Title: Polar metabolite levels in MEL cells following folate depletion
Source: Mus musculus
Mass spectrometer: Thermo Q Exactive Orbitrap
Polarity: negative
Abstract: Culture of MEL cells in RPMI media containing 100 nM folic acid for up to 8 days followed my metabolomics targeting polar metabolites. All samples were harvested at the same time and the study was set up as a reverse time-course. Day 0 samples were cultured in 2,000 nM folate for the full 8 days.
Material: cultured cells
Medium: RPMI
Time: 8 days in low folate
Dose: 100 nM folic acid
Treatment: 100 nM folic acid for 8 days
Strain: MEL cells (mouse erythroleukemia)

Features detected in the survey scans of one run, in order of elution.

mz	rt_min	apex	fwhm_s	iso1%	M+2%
253.463	12.14	4.4e4	21	-	-
299.957	12.14	3.8e4	12	-	-
505.461	12.14	3.7e4	9	-	-
93.035	12.14	3.5e4	269	-	-
509.422	12.14	3.3e4	10	-	-
502.437	12.16	4.8e4	12	57	-
302.967	12.18	3.3e5	16	-	-
414.973	12.18	2.5e5	21	-	-
111.020	12.18	2.4e5	19	-	-
259.951	12.18	2.2e5	12	-	-
240.978	12.18	2.2e5	14	-	-
264.953	12.18	1.6e5	35	-	-
392.905	12.18	1.5e5	14	-	-
158.926	12.18	1.4e5	16	-	-
526.911	12.18	1.3e5	12	-	-
535.885	12.18	1.3e5	14	-	-
174.938	12.18	1.3e5	19	-	-
421.962	12.18	1.2e5	9	-	-
512.924	12.18	1.2e5	9	-	-
335.990	12.18	1.2e5	16	-	-
602.913	12.18	1.1e5	9	-	-
306.999	12.18	9.5e4	12	-	-
522.943	12.18	9.4e4	14	-	-
80.965	12.18	8.5e4	469	-	-
966.938	12.18	8.0e4	9	-	-
194.937	12.18	6.6e4	14	-	-
440.943	12.18	6.4e4	12	-	-
844.943	12.18	5.5e4	14	-	-
120.743	12.18	4.9e4	14	-	-
398.957	12.18	3.9e4	9	-	-
179.057	12.18	3.6e4	9	-	-
988.913	12.18	2.9e4	12	-	-
196.924	12.22	4.8e5	12	-	-
360.972	12.22	2.3e5	23	-	-
436.957	12.22	2.2e5	12	-	-
98.967	12.22	1.7e5	171	-	-
437.926	12.22	1.3e5	16	-	-
190.949	12.22	1.1e5	12	-	-
320.978	12.22	1.0e5	14	-	-
580.931	12.22	9.3e4	9	-	-
196.932	12.22	8.6e4	12	-	-
216.020	12.22	8.3e4	14	-	-
218.459	12.22	7.1e4	12	-	-
190.996	12.22	4.6e4	12	-	-
272.042	12.22	4.4e4	12	-	-
130.999	12.22	4.2e4	26	-	-
85.030	12.26	4.5e5	7	-	-
191.028	12.26	4.0e5	14	-	-
118.942	12.26	3.4e5	14	-	-
138.971	12.26	3.0e5	16	-	-
98.956	12.26	2.8e5	14	-	-
231.000	12.26	2.0e5	16	-	-
190.931	12.26	1.6e5	12	-	-
246.978	12.26	1.3e5	14	-	-
195.927	12.26	1.1e5	9	-	-
211.002	12.26	1.1e5	19	-	-
144.980	12.26	1.0e5	16	-	-
228.967	12.26	9.8e4	14	-	-
152.918	12.26	9.6e4	14	-	-
176.917	12.26	6.6e4	12	-	-
101.061	12.26	6.4e4	425	-	-
157.087	12.26	6.4e4	188	-	-
95.006	12.26	5.3e4	16	-	-
363.036	12.26	5.0e4	12	-	-
348.971	12.26	4.7e4	12	-	-
391.034	12.29	3.6e5	9	-	-
375.039	12.29	3.2e5	19	18	-
217.017	12.29	3.1e5	19	-	-
213.002	12.29	2.4e5	16	-	-
105.936	12.29	1.2e5	269	-	-
216.910	12.29	1.1e5	9	-	-
374.043	12.29	1.1e5	14	-	-
310.970	12.29	1.0e5	12	-	-
154.999	12.29	8.8e4	51	-	-
390.037	12.29	8.7e4	12	-	-
409.045	12.29	7.9e4	16	-	-
296.974	12.29	7.7e4	9	-	-
269.249	12.29	6.3e4	107	-	-
358.056	12.29	6.3e4	12	-	-
97.960	12.29	6.1e4	9	-	-
250.987	12.29	5.3e4	19	-	-
406.993	12.29	3.8e4	9	-	-
299.029	12.29	3.2e4	14	-	-
190.951	12.33	1.2e5	16	-	-
191.035	12.33	9.4e4	26	-	-
191.002	12.33	6.8e4	16	-	-
190.991	12.33	6.7e4	12	-	-
129.092	12.33	6.0e4	88	-	-
234.984	12.33	5.9e4	9	-	-
228.976	12.33	5.3e4	9	-	-
173.082	12.33	4.7e4	12	-	-
118.051	12.33	4.5e4	123	-	-
137.025	12.33	4.0e4	121	-	-
252.982	12.33	3.6e4	9	-	-
84.022	12.33	3.6e4	12	-	-
166.015	12.33	3.3e4	100	-	-
371.976	12.37	3.5e5	30	-	-
191.108	12.37	1.6e5	19	-	-
194.028	12.37	8.2e4	23	-	-
107.934	12.37	6.1e4	214	-	-
